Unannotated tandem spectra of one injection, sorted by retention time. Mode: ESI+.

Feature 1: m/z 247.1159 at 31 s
50-100%:
247.1158
10-50%:
118.0867
0-10%:
136.9279, 143.1231, 145.0507, 152.9855, 168.0251, 180.9651, 188.9519, 189.1412, 215.0872, 216.0476, 216.0914, 219.0436, 229.1066, 230.1034, 231.1036, 245.1125

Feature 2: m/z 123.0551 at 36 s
50-100%:
123.0578
0-10%:
94.0262, 105.0473, 105.0633, 107.0719

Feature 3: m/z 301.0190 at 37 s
50-100%:
221.0590
10-50%:
185.0821, 186.0891, 222.0617, 223.0568, 301.0161
0-10%:
85.0294, 107.0587, 139.0047, 139.1200, 158.0739, 184.0739, 187.1006, 204.0091, 204.0342, 219.0472, 283.2565, 299.1158

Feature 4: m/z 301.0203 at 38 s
50-100%:
186.0886, 221.0584
10-50%:
222.0589, 223.0522
0-10%:
107.0585, 115.0455, 131.0990, 158.0676, 168.0640, 173.0629, 184.0729, 184.0991, 185.0785, 187.0840, 204.0329, 257.0948, 262.9858, 283.1858

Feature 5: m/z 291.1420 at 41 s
50-100%:
291.1402
10-50%:
157.0835
0-10%:
86.0584, 116.0682, 123.0528, 134.0683, 139.0376, 160.0849, 167.0835, 195.0580, 199.0602, 217.0556, 225.1070, 244.1176, 247.0750, 258.8585, 289.0530, 289.0977

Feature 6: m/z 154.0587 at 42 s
50-100%:
154.0569
10-50%:
132.0426
0-10%:
81.0460, 94.0720, 100.9857, 105.0443, 107.0440, 108.0456, 109.0970, 109.9553, 111.0381, 112.0798, 126.0744, 128.0358, 128.9871, 131.0015, 131.9701, 136.1064

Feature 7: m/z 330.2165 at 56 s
50-100%:
313.1835
10-50%:
89.0624, 133.0828, 145.0874, 151.0925, 314.1792, 314.2045
0-10%:
87.0442, 101.0563, 123.0946, 134.0865, 149.0609, 182.0874, 189.1069, 203.1429, 251.1344, 284.9035, 328.2362

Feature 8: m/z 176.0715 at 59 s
50-100%:
176.0704
10-50%:
141.0920, 159.0985, 164.0308
0-10%:
84.9592, 95.0829, 97.0638, 99.0773, 115.0753, 123.0369, 128.0231, 130.0987, 132.0455, 138.0445, 141.0492, 142.9860, 143.0098, 159.0727

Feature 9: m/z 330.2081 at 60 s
50-100%:
313.1865
10-50%:
101.0599, 163.1034
0-10%:
87.0467, 89.0580, 102.0626, 105.0372, 107.0715, 133.0894, 145.0861, 149.0569, 152.1013, 170.9880, 183.1053, 207.1314, 239.1456, 251.1037, 314.1907

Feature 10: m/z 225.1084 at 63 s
50-100%:
225.1121
10-50%:
178.0738
0-10%:
86.0952, 99.0476, 110.9757, 117.0413, 119.0871, 133.0846, 135.1037, 136.0681, 151.0377, 151.1143, 158.9637, 167.0717, 202.8699, 204.9652, 207.0951, 207.1307

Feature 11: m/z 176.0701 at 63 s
50-100%:
141.0883, 176.0685
10-50%:
145.0452, 159.0956
0-10%:
81.0707, 97.0663, 98.9825, 118.9176, 128.9796, 131.0007, 136.9797, 141.0475, 153.0146, 154.0544, 164.0817, 167.0381

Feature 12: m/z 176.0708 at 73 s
50-100%:
176.0690
10-50%:
154.0575
0-10%:
109.0241, 112.0385, 126.0422, 128.9819, 132.0401, 139.0435, 141.0504, 141.0932, 142.0471, 153.0182, 156.9590, 157.0723, 157.9918, 158.0551, 163.0250, 166.0531

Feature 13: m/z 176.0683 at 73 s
50-100%:
176.0708
10-50%:
154.0594
0-10%:
85.9738, 91.0246, 104.0347, 126.0461, 127.0088, 128.9853, 132.0391, 133.0496, 139.0607, 141.0982, 143.0022, 144.0251, 154.0354, 159.0927, 163.0726

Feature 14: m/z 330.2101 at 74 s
50-100%:
313.1851
10-50%:
89.0603, 133.0847, 145.0851
0-10%:
101.0433, 119.0678, 149.0588, 151.0996, 157.0278, 181.0887, 192.0993, 195.1216, 223.0932, 226.1388, 285.0538, 295.1743, 307.0718, 314.1914

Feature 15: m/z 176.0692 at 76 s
50-100%:
176.0692
10-50%:
154.0572
0-10%:
100.9882, 110.0331, 116.1030, 117.0427, 130.0470, 132.0434, 141.0478, 141.0911, 145.0555, 146.9993, 159.0749, 159.1017

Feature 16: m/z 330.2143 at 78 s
50-100%:
313.1848
10-50%:
101.0601, 133.0874, 145.0838
0-10%:
89.0586, 102.0623, 104.0306, 116.0724, 189.1183, 195.1204, 195.9444, 196.1286, 197.1497, 207.1284, 251.1483, 271.0211, 314.1577, 314.1869

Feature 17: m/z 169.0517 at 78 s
50-100%:
141.0536, 169.0489
10-50%:
109.0627, 126.0328, 154.0598
0-10%:
81.0330, 83.0481, 84.9609, 98.0619, 125.9858, 127.0334, 131.0424, 133.1020, 134.9349, 143.0331, 145.9933, 146.9964, 151.0694

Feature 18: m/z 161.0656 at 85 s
50-100%:
161.0658
10-50%:
141.0491, 145.0217
0-10%:
94.0331, 99.0035, 100.9927, 111.0272, 117.0039, 122.0457, 126.0404, 129.0393, 138.0406, 141.9531, 148.0538

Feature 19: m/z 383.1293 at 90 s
50-100%:
383.1272
10-50%:
166.1020, 183.1022, 220.0686, 223.0979, 252.1307, 294.0402, 381.0803, 381.1941
0-10%:
150.0978, 221.0814, 224.0974, 233.0337, 239.0722, 286.0891, 294.0081, 311.0455, 364.0730

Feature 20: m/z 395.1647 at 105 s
50-100%:
395.1631
10-50%:
167.0723, 351.1340
0-10%:
84.0442, 89.0547, 112.9886, 137.0601, 176.0730, 185.0789, 195.0836, 201.1250, 219.0688, 223.1428, 235.0939, 244.0801, 263.0808, 268.0759, 393.1646

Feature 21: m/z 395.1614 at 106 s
50-100%:
395.1659
10-50%:
145.0171, 167.0711, 195.1281, 197.1189, 209.0766, 213.1018, 265.1205, 352.1646, 372.0920, 393.1707
0-10%:
101.0718, 103.0380, 127.9974, 166.9708, 262.9956, 301.0911, 315.1355

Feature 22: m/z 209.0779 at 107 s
50-100%:
209.0755
0-10%:
84.9541, 85.0214, 89.0582, 95.0225, 115.0742, 121.0606, 149.0589, 158.0577, 191.1107, 191.1364

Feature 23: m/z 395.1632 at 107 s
50-100%:
395.1665
10-50%:
251.0375, 307.1100, 351.1189, 393.1668
0-10%:
153.0437, 189.0435, 191.9918, 207.0946, 209.0818, 242.0811, 247.0747, 264.0846, 285.1151, 309.1073, 341.2331, 377.3299, 378.0723

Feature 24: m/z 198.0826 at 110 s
50-100%:
198.0833
10-50%:
151.0361, 176.0694
0-10%:
81.0336, 85.0644, 112.0294, 125.0589, 131.0547, 132.0428, 133.0468, 137.0964, 139.0464, 154.0542, 160.0609, 163.0271, 179.0704, 181.0876, 189.0479

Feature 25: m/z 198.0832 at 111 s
50-100%:
198.0822
10-50%:
151.0384
0-10%:
95.0744, 112.9902, 119.0472, 125.0587, 132.0459, 141.0503, 149.0612, 154.0589, 154.0866, 163.0318, 167.0620, 171.0328, 175.0253, 176.0678, 179.0646, 181.0852

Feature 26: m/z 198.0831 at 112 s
50-100%:
198.0835
10-50%:
151.0397, 176.0704
0-10%:
112.9920, 121.0655, 123.0341, 125.0597, 127.0647, 131.0380, 132.0412, 138.0678, 145.0151, 151.0750, 154.0573, 156.0557, 163.0287, 179.0709, 179.1029

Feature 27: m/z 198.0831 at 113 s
50-100%:
198.0826
10-50%:
151.0390, 154.0569
0-10%:
82.9807, 91.0527, 99.0467, 112.0899, 112.9920, 125.0563, 136.1213, 152.0471, 163.0271, 166.0521, 167.0633, 176.0697, 179.0657, 181.0358, 182.0580

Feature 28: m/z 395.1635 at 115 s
50-100%:
395.1669
0-10%:
135.0828, 169.0612, 171.0462, 198.0823, 210.0807, 219.0510, 232.0901, 279.0865, 286.0912, 307.1054, 317.0284, 344.0534, 351.1429, 374.0120, 378.0971, 393.1412, 393.1695

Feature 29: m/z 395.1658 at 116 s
50-100%:
395.1656
0-10%:
128.0033, 138.0641, 145.0190, 157.0266, 159.0744, 197.0704, 197.1048, 203.0843, 206.0699, 209.0819, 230.0915, 234.0845, 263.0671, 264.1367, 307.1081, 351.1156, 393.1653

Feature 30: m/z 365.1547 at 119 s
50-100%:
365.1581
10-50%:
167.0663, 347.1636, 363.1601
0-10%:
153.0551, 167.1147, 168.0779, 169.1049, 185.0768, 268.0743, 273.1083, 298.0800, 303.1192, 305.1556, 319.0549, 357.1115, 363.1161, 363.1943
